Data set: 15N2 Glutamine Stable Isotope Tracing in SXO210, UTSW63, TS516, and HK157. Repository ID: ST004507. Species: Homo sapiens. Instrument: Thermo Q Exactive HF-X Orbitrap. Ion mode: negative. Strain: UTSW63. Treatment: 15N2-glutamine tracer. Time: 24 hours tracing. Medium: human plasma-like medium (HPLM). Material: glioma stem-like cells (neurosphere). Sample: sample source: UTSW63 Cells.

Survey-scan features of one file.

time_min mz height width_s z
6.34 360.989 1.0e5 24 -
6.34 177.034 6.2e4 11 -
6.34 458.909 5.0e4 18 -
6.34 463.009 4.6e4 13 -
6.34 142.996 4.3e4 80 -
6.34 285.026 4.2e4 16 -
6.34 498.901 4.1e4 18 -
6.34 540.912 4.1e4 16 -
6.34 403.000 4.0e4 25 -
6.34 156.955 4.0e4 16 -
6.34 237.992 3.9e4 18 -
6.34 169.031 3.9e4 7 -
6.36 172.958 7.9e5 21 -
6.36 307.112 2.3e5 8 1
6.36 344.958 2.1e5 54 -
6.36 229.134 7.2e4 8 -
6.36 318.995 4.7e4 28 -
6.36 508.964 4.2e4 30 -
6.38 128.010 4.4e5 22 -
6.38 246.981 2.8e5 67 -
6.38 220.944 2.4e5 67 -
6.38 174.992 1.8e5 54 -
6.38 318.921 1.3e5 65 -
6.38 110.036 1.1e5 27 -
6.38 302.890 1.1e5 28 -
6.38 384.951 8.0e4 26 -
6.38 410.987 7.1e4 19 -
6.38 368.976 6.4e4 27 -
6.38 482.927 5.2e4 28 -
6.38 376.906 4.9e4 25 -
6.38 352.104 4.7e4 49 -
6.40 236.918 1.6e5 65 -
6.40 157.027 4.9e4 84 -
6.40 466.896 4.2e4 61 -
6.42 198.038 2.8e5 7 -
6.42 201.013 2.7e5 7 -
6.42 114.056 1.9e5 5 -
6.42 138.018 8.2e4 12 -
6.42 216.986 4.5e4 5 -
6.42 524.938 4.3e4 25 -
6.42 238.990 3.9e4 18 -
6.42 442.992 3.8e4 28 -
6.44 74.025 2.1e5 8 -
6.44 152.002 2.0e5 8 -
6.44 129.032 1.9e5 5 -
6.44 299.006 9.4e4 23 -
6.44 442.935 7.3e4 30 -
6.44 276.943 4.3e4 15 -
6.44 220.020 4.2e4 7 -
6.46 140.986 2.3e5 7 -
6.46 141.013 1.4e5 30 -
6.46 119.011 6.9e4 86 -
6.46 211.965 6.1e4 16 -
6.48 210.038 1.4e5 13 -
6.48 211.035 1.0e5 13 -
6.48 212.032 9.6e4 5 -
6.48 173.056 8.3e4 28 -
6.48 254.948 4.1e4 21 -
6.50 151.061 7.9e5 3 -
6.50 136.999 7.0e5 18 -
6.50 147.066 3.5e5 14 -
6.50 150.017 8.9e4 7 -
6.52 202.029 9.6e4 40 -
6.52 215.007 5.5e4 9 -
6.52 141.025 4.0e4 26 -
6.52 420.074 4.0e4 7 -
6.52 265.080 3.8e4 8 -
6.54 196.072 4.8e5 9 1
6.54 256.067 2.4e5 7 1
6.54 212.032 2.3e5 6 -
6.54 251.101 2.2e5 6 1
6.54 198.074 2.2e5 8 -
6.54 197.056 1.7e5 8 -
6.54 112.017 1.6e5 7 -
6.54 272.045 1.0e5 7 -
6.54 214.048 8.1e4 7 -
6.54 338.070 7.9e4 7 -
6.54 278.062 7.6e4 6 -
6.54 154.048 7.4e4 8 -
6.54 253.116 7.2e4 6 -
6.54 400.000 4.9e4 12 -
6.54 317.997 4.8e4 10 -
6.54 236.051 4.7e4 9 -
6.54 374.136 4.1e4 8 -
6.56 199.033 3.2e5 10 -
6.56 156.007 2.3e5 6 -
6.56 155.009 1.6e5 10 -
6.56 117.068 1.2e5 8 -
6.56 172.014 9.8e4 8 -
6.56 211.082 7.7e4 8 -
6.56 252.098 6.7e4 6 -
6.56 182.043 6.2e4 7 -
6.56 200.030 5.2e4 9 -
6.56 258.083 4.9e4 8 -
6.56 257.065 4.4e4 6 -
6.56 201.049 4.3e4 12 -
6.57 224.831 6.4e4 8 -
6.57 157.004 5.7e4 12 -
6.57 187.038 4.9e4 8 -
6.59 142.975 3.3e5 9 -
